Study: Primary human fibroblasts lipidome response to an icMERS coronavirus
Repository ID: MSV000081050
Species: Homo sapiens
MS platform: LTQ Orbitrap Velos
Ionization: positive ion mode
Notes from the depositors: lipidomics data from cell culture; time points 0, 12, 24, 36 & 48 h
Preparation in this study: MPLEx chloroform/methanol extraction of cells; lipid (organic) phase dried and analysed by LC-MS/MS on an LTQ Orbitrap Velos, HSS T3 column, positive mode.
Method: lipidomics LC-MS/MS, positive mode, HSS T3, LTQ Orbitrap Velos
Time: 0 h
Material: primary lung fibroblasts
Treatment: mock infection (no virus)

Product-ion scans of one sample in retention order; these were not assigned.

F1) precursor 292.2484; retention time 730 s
peaks <- data.frame(mass = c(83.0318, 85.1131, 95.1215, 97.1278, 109.0958, 113.0516, 130.9579, 151.0961, 169.0970, 170.0659, 171.2207, 191.1937, 209.1575, 233.1451, 234.1808, 236.1363, 247.1639, 249.2041, 257.2204, 264.3022, 274.2350, 275.2124),
  RelativeIntensity = c(109, 97, 96, 66, 38, 501, 999, 39, 157, 218, 39, 88, 42, 51, 57, 78, 52, 44, 47, 50, 331, 226))

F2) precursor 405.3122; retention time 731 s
peaks <- data.frame(mass = c(96.0658, 155.1071, 169.1221, 170.0336, 179.0615, 209.2132, 247.1381, 265.2615, 289.0810, 291.1390, 306.6826, 345.2093, 347.3352, 348.2593, 349.1338, 360.0481, 363.2263, 369.2928, 378.9294, 387.3133, 388.2698, 396.8657),
  RelativeIntensity = c(33, 42, 446, 999, 52, 73, 39, 279, 41, 32, 77, 66, 69, 66, 83, 101, 61, 89, 32, 603, 144, 67))

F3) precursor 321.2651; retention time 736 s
peaks <- data.frame(mass = c(88.9982, 107.0182, 133.0131, 151.1051, 171.1558, 177.1173, 195.1364, 215.1872, 259.2287, 277.2685, 303.2713),
  RelativeIntensity = c(230, 23, 226, 36, 41, 190, 999, 275, 100, 50, 116))

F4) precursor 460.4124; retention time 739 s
peaks <- data.frame(mass = c(140.0333, 209.1530, 221.1330, 321.3070, 347.3443, 348.3104, 349.4136, 360.3237, 375.1115, 380.3252, 397.3102, 400.3409, 404.2462, 419.1653, 442.3505, 443.3443, 460.4159),
  RelativeIntensity = c(112, 38, 23, 312, 67, 999, 107, 27, 20, 32, 43, 21, 56, 25, 109, 81, 336))

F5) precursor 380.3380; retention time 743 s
peaks <- data.frame(mass = c(217.1761, 232.9732, 260.2747, 291.2689, 320.2415, 322.2497, 333.3969, 337.2426, 339.1617, 344.3746, 362.3658, 363.3357, 371.7607),
  RelativeIntensity = c(23, 26, 21, 25, 40, 51, 20, 22, 20, 25, 235, 999, 28))

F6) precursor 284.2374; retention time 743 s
peaks <- data.frame(mass = c(160.9772, 222.9681, 242.2473, 250.1349, 256.2635, 284.2374),
  RelativeIntensity = c(6, 6, 11, 5, 72, 999))

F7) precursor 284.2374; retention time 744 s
peaks <- data.frame(mass = c(99.9932, 112.0960, 127.1118, 144.9397, 148.1041, 157.0738, 170.9563, 182.9517, 206.1678, 207.1002, 224.0178, 225.2087, 231.1179, 239.1807, 240.1892, 241.0227, 242.1285, 243.0064, 248.2503, 256.3148, 266.1768, 267.1565),
  RelativeIntensity = c(69, 29, 62, 45, 30, 31, 31, 68, 46, 50, 43, 134, 68, 73, 71, 72, 39, 51, 49, 599, 999, 306))

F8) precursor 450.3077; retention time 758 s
peaks <- data.frame(mass = c(208.8478, 250.1732, 300.3219, 311.1940, 312.2723, 328.1635, 329.2529, 361.3452, 362.4188, 365.1360, 366.2009, 377.4412, 391.0339, 392.3630, 396.3872, 405.3930, 406.2336, 414.3430, 415.3706, 432.3090, 433.3114, 434.2624),
  RelativeIntensity = c(36, 111, 33, 56, 51, 50, 36, 47, 44, 62, 37, 41, 57, 999, 47, 121, 33, 57, 52, 187, 132, 33))

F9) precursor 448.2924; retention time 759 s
peaks <- data.frame(mass = c(290.2276, 336.3462, 359.0901, 363.0444, 388.1765, 389.1974, 390.3149, 395.2660, 403.2810, 420.4905, 430.4231, 432.3217, 440.4164),
  RelativeIntensity = c(22, 42, 30, 25, 41, 58, 999, 21, 55, 173, 103, 43, 35))

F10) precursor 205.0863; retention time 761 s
peaks <- data.frame(mass = c(121.1560, 123.0794, 135.0980, 145.1022, 147.0282, 149.0423, 161.1815, 163.1587, 163.9907, 176.9984, 187.2030, 187.8484, 202.0656),
  RelativeIntensity = c(231, 426, 446, 49, 400, 831, 263, 670, 999, 51, 679, 190, 145))

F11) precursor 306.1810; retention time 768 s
peaks <- data.frame(mass = c(135.1082, 148.9609, 183.1230, 191.1893, 193.0873, 194.1291, 208.1679, 217.1779, 218.1523, 219.2603, 220.9864, 222.0920, 223.1444, 231.0544, 243.1130, 246.1273, 247.1892, 248.2492, 278.3114, 288.2805, 289.2016, 291.2481),
  RelativeIntensity = c(90, 108, 145, 156, 117, 136, 83, 123, 135, 95, 155, 309, 360, 79, 78, 121, 103, 86, 101, 999, 358, 95))

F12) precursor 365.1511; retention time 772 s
peaks <- data.frame(mass = c(109.1189, 135.0826, 179.1835, 181.0355, 225.1622, 243.1791, 249.2924, 251.2257, 253.2833, 263.3251, 289.2682, 305.1972, 307.3460, 309.1960, 312.1907, 319.2931, 320.2540, 323.1407, 329.3137, 346.3439, 347.3740, 348.2824),
  RelativeIntensity = c(48, 55, 55, 62, 76, 98, 76, 81, 51, 112, 51, 108, 118, 63, 67, 109, 62, 100, 58, 48, 999, 167))

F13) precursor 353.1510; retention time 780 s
peaks <- data.frame(mass = c(137.0567, 149.1508, 151.1912, 168.1063, 197.1594, 209.1227, 231.1941, 233.1552, 237.2026, 239.2909, 241.1526, 279.2889, 281.2372, 289.3363, 293.3235, 293.9424, 295.2092, 307.2913, 309.2304, 312.0800, 321.2112, 335.3063),
  RelativeIntensity = c(82, 72, 30, 29, 80, 88, 141, 37, 36, 62, 32, 113, 32, 32, 158, 42, 198, 65, 25, 39, 46, 999))

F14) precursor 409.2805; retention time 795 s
peaks <- data.frame(mass = c(123.0699, 139.0225, 194.9401, 237.1137, 255.1755, 277.1946, 282.2554, 287.2263, 297.2265, 321.3462, 335.2893, 338.3599, 349.3441, 351.3583, 363.2393, 364.3810, 365.2031, 367.1504, 373.3255, 391.2753, 392.3616, 400.3676),
  RelativeIntensity = c(78, 62, 50, 42, 51, 51, 60, 74, 81, 83, 64, 46, 220, 139, 61, 86, 70, 101, 45, 999, 181, 55))

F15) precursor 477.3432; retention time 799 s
peaks <- data.frame(mass = c(102.1015, 339.2636, 378.3545, 389.3568, 390.3121, 417.2946, 418.4786, 419.4007, 432.4979, 459.4479, 460.4890),
  RelativeIntensity = c(51, 25, 28, 31, 999, 69, 61, 46, 62, 138, 107))

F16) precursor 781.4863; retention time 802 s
peaks <- data.frame(mass = c(389.2754, 390.2791, 391.1884, 459.5081, 647.9230, 678.4545, 679.5115, 694.6816, 696.2459, 697.3799, 700.3885, 719.0833, 721.0593, 722.2055, 724.7045, 739.2581, 752.7709, 754.8749, 763.0450, 764.3672, 765.1782, 773.1609),
  RelativeIntensity = c(147, 999, 153, 130, 170, 153, 182, 200, 377, 274, 160, 163, 275, 385, 208, 161, 138, 233, 340, 267, 140, 376))

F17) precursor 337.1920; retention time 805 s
peaks <- data.frame(mass = c(125.1323, 133.0245, 151.0897, 205.1068, 206.1397, 209.1638, 214.9069, 223.1993, 235.1314, 245.2126, 249.1472, 263.2286, 276.2498, 277.2177, 279.1433, 281.2047, 291.3236, 293.1885, 295.2190, 301.2478, 309.2674, 319.2366),
  RelativeIntensity = c(33, 39, 34, 59, 35, 97, 47, 33, 34, 35, 38, 68, 57, 164, 94, 198, 129, 52, 37, 269, 125, 999))

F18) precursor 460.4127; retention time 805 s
peaks <- data.frame(mass = c(104.1240, 128.9535, 140.1434, 200.9965, 242.7884, 263.2185, 303.8829, 317.1582, 317.3637, 321.2754, 325.9807, 347.2909, 348.2866, 401.2669, 423.2236, 460.4121),
  RelativeIntensity = c(7, 10, 213, 7, 9, 8, 8, 7, 7, 95, 9, 48, 228, 7, 7, 999))

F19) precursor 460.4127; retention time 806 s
peaks <- data.frame(mass = c(140.1289, 321.2746, 340.3049, 347.3832, 348.3127, 359.4230, 375.1683, 379.2584, 397.3535, 400.4796, 404.2426, 415.3594, 417.3216, 442.3867, 443.3309),
  RelativeIntensity = c(43, 268, 31, 29, 999, 23, 24, 34, 23, 23, 73, 45, 27, 67, 116))

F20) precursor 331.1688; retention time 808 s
peaks <- data.frame(mass = c(109.0886, 129.9898, 149.1276, 175.0805, 177.1363, 203.2026, 207.1072, 211.1562, 247.1185, 253.0029, 255.0916, 259.3019, 271.1812, 273.2800, 275.1864, 276.2149, 285.2233, 287.1605, 289.1635, 295.1876, 303.3269, 313.2625),
  RelativeIntensity = c(79, 71, 58, 54, 32, 59, 112, 52, 72, 253, 140, 36, 85, 106, 414, 53, 79, 107, 48, 999, 53, 859))

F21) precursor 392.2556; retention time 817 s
peaks <- data.frame(mass = c(207.1133, 223.1073, 306.1811, 307.1845, 308.1874, 309.1715, 374.2436, 377.2215),
  RelativeIntensity = c(45, 20, 249, 764, 999, 26, 272, 20))

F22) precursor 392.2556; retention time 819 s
peaks <- data.frame(mass = c(289.2336, 290.2293, 306.2501, 307.2455, 308.2346, 363.3338, 374.3181),
  RelativeIntensity = c(33, 35, 113, 387, 322, 26, 999))

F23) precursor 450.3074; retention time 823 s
peaks <- data.frame(mass = c(169.1103, 309.1866, 362.6596, 365.2819, 367.9723, 370.4106, 372.3581, 387.3394, 390.2418, 391.1616, 392.3191, 393.2273, 405.3152, 406.1544, 409.4280, 431.7818, 432.4738, 433.3896, 434.2290, 441.3389),
  RelativeIntensity = c(27, 28, 34, 76, 29, 37, 21, 73, 43, 149, 999, 38, 20, 22, 22, 23, 225, 102, 27, 23))

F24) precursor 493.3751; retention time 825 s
peaks <- data.frame(mass = c(102.0828, 330.7447, 361.3822, 381.3744, 389.1243, 392.3711, 393.3362, 394.3107, 430.8168, 433.4292, 435.4153, 436.4326, 437.2991, 438.2393, 447.3796, 448.3809, 449.3349, 451.2668, 457.3829, 475.4227, 476.4979, 478.1650),
  RelativeIntensity = c(385, 57, 63, 76, 57, 999, 79, 68, 72, 288, 87, 62, 78, 65, 65, 170, 98, 123, 86, 639, 256, 63))

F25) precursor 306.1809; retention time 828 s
peaks <- data.frame(mass = c(124.0797, 130.9802, 136.0321, 159.0513, 165.0512, 175.0798, 183.1346, 184.1868, 204.7936, 219.2393, 222.1084, 223.0748, 236.1409, 243.1073, 246.2735, 260.2765, 261.2189, 262.2590, 263.0901, 278.6966, 288.2858, 289.1758),
  RelativeIntensity = c(58, 50, 23, 36, 40, 33, 287, 176, 37, 28, 647, 999, 34, 60, 30, 84, 26, 37, 22, 28, 171, 62))

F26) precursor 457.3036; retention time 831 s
peaks <- data.frame(mass = c(195.1761, 232.9995, 287.1224, 311.2994, 327.2929, 337.3185, 355.2831, 357.1799, 372.0700, 373.1696, 383.2810, 397.1652, 398.2547, 399.2897, 399.9054, 401.2583, 404.6562, 412.9603, 415.2641, 422.4436, 439.2121, 440.3725),
  RelativeIntensity = c(21, 30, 33, 34, 21, 41, 46, 36, 69, 57, 37, 79, 58, 999, 48, 40, 21, 62, 24, 24, 167, 115))

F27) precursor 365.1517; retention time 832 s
peaks <- data.frame(mass = c(149.0631, 234.1499, 235.2771, 239.2573, 243.1203, 245.1639, 247.1240, 253.1964, 263.2049, 265.2444, 305.2180, 306.3226, 307.3278, 309.3470, 319.2446, 320.2396, 321.0763, 323.1471, 329.2959, 337.3437, 347.3234, 348.2863),
  RelativeIntensity = c(50, 39, 64, 41, 72, 45, 69, 61, 38, 57, 730, 58, 310, 146, 62, 109, 79, 85, 85, 103, 999, 129))

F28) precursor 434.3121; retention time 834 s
peaks <- data.frame(mass = c(123.0625, 140.1273, 141.1552, 211.0653, 276.1589, 296.2359, 307.2651, 321.1720, 322.2486, 323.0475, 324.9593, 346.9594, 371.4111, 374.2400, 376.4456, 377.3555, 378.3270, 399.3404, 416.3889, 417.3255, 425.4139, 426.4153),
  RelativeIntensity = c(169, 354, 193, 157, 144, 438, 241, 426, 607, 454, 198, 221, 172, 477, 999, 336, 434, 196, 942, 886, 306, 298))

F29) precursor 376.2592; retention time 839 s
peaks <- data.frame(mass = c(98.0508, 149.0421, 195.2307, 270.3288, 274.3002, 276.0117, 292.1429, 293.2447, 302.1383, 309.2057, 316.3069, 317.1383, 320.3601, 330.3014, 331.3589, 340.2542, 341.2753, 347.0758, 349.3761, 357.1050, 358.3298, 359.1463),
  RelativeIntensity = c(78, 38, 36, 22, 35, 24, 41, 153, 43, 64, 64, 21, 44, 29, 74, 32, 20, 23, 29, 33, 999, 136))

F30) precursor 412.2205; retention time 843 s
peaks <- data.frame(mass = c(257.0896, 313.1523, 328.1634, 355.1504, 356.1579, 369.2146, 412.2204),
  RelativeIntensity = c(37, 200, 22, 999, 763, 37, 735))
